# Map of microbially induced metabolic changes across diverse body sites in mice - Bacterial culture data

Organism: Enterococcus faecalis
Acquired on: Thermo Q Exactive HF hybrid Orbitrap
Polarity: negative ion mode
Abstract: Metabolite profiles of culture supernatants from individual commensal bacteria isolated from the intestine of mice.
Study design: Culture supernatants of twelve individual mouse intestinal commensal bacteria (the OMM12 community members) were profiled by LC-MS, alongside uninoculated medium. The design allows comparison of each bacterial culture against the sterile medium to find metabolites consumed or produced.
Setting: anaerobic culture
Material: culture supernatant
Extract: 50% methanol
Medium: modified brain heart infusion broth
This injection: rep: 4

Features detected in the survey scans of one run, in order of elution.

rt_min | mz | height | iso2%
5.78 | 162.067 | 2.7e4 | -
5.81 | 328.223 | 1.1e5 | -
5.81 | 249.134 | 1.0e5 | -
5.81 | 459.317 | 9.8e4 | -
5.81 | 265.131 | 4.3e4 | -
5.81 | 329.079 | 3.6e4 | -
5.81 | 365.129 | 3.3e4 | -
5.81 | 287.113 | 3.1e4 | -
5.81 | 341.168 | 2.9e4 | -
5.81 | 336.153 | 2.9e4 | -
5.81 | 230.152 | 2.2e4 | -
5.81 | 514.260 | 2.1e4 | -
5.81 | 295.140 | 1.4e4 | -
5.81 | 515.236 | 1.3e4 | -
5.81 | 319.186 | 1.3e4 | -
5.81 | 374.210 | 1.2e4 | -
5.81 | 481.299 | 1.2e4 | -
5.81 | 267.128 | 1.2e4 | -
5.81 | 344.057 | 1.1e4 | -
5.82 | 314.171 | 1.1e5 | -
5.82 | 331.079 | 2.5e4 | -
5.82 | 313.116 | 2.3e4 | -
5.82 | 261.108 | 2.3e4 | -
5.82 | 269.149 | 1.2e4 | -
5.83 | 356.181 | 1.0e5 | -
5.83 | 438.111 | 6.9e4 | -
5.83 | 425.239 | 6.2e4 | -
5.85 | 176.001 | 1.1e4 | -
5.86 | 217.082 | 3.9e4 | -
5.86 | 286.016 | 3.7e4 | -
5.86 | 328.186 | 2.9e4 | -
5.86 | 196.047 | 2.8e4 | -
5.86 | 295.971 | 2.4e4 | -
5.86 | 158.045 | 1.4e4 | -
5.86 | 186.018 | 1.3e4 | -
5.86 | 260.040 | 1.1e4 | -
5.87 | 133.015 | 4.6e4 | -
5.87 | 189.051 | 3.4e4 | -
5.87 | 227.078 | 3.0e4 | -
5.87 | 151.038 | 2.6e4 | -
5.87 | 146.045 | 1.5e4 | -
5.88 | 101.980 | 2.4e4 | -
5.88 | 376.222 | 2.4e4 | -
5.88 | 187.072 | 1.7e4 | -
5.90 | 257.113 | 6.8e4 | -
5.90 | 245.113 | 1.6e4 | -
5.90 | 261.126 | 1.2e4 | -
5.91 | 374.207 | 3.5e4 | -
5.91 | 154.995 | 1.9e4 | -
5.91 | 429.161 | 1.5e4 | -
5.91 | 326.109 | 1.1e4 | -
5.92 | 189.931 | 3.1e4 | -
5.92 | 178.920 | 2.1e4 | -
5.92 | 124.001 | 1.7e4 | -
5.92 | 262.910 | 1.2e4 | -
5.92 | 296.064 | 1.2e4 | -
5.93 | 185.949 | 2.6e4 | -
5.93 | 538.359 | 1.2e4 | -
5.95 | 145.941 | 2.1e4 | -
5.97 | 295.140 | 8.5e4 | -
5.97 | 471.259 | 7.9e4 | -
5.97 | 136.862 | 5.8e4 | -
5.97 | 136.909 | 3.6e4 | -
5.97 | 285.111 | 1.6e4 | -
5.97 | 127.001 | 1.1e4 | -
5.98 | 339.166 | 5.4e4 | -
5.98 | 334.151 | 5.2e4 | -
5.98 | 215.066 | 2.4e4 | -
5.98 | 89.008 | 2.1e4 | -
5.98 | 136.861 | 1.8e4 | -
5.98 | 342.129 | 1.7e4 | -
5.98 | 338.857 | 1.4e4 | -
6.00 | 331.107 | 8.8e4 | -
6.00 | 516.181 | 4.9e4 | -
6.00 | 228.062 | 4.5e4 | -
6.00 | 225.061 | 3.1e4 | -
6.00 | 256.935 | 2.7e4 | -
6.00 | 129.019 | 2.6e4 | -
6.00 | 669.396 | 2.4e4 | -
6.00 | 182.896 | 2.1e4 | -
6.00 | 138.019 | 1.2e4 | -
6.00 | 269.087 | 1.1e4 | -
6.01 | 134.865 | 8.7e4 | -
6.01 | 174.001 | 3.1e4 | -
6.01 | 240.910 | 2.1e4 | -
6.01 | 173.008 | 1.4e4 | -
6.01 | 170.870 | 1.2e4 | -
6.01 | 239.076 | 1.2e4 | -
6.02 | 180.899 | 7.4e4 | -
6.02 | 144.943 | 6.4e4 | -
6.02 | 465.158 | 3.6e4 | -
6.02 | 430.028 | 3.5e4 | -
6.02 | 147.941 | 1.9e4 | -
6.02 | 394.194 | 1.9e4 | -
6.02 | 186.113 | 1.8e4 | -
6.02 | 498.015 | 1.5e4 | -
6.04 | 229.118 | 4.3e4 | -
6.04 | 336.857 | 3.9e4 | -
6.04 | 253.082 | 1.9e4 | -
6.04 | 302.941 | 1.3e4 | -
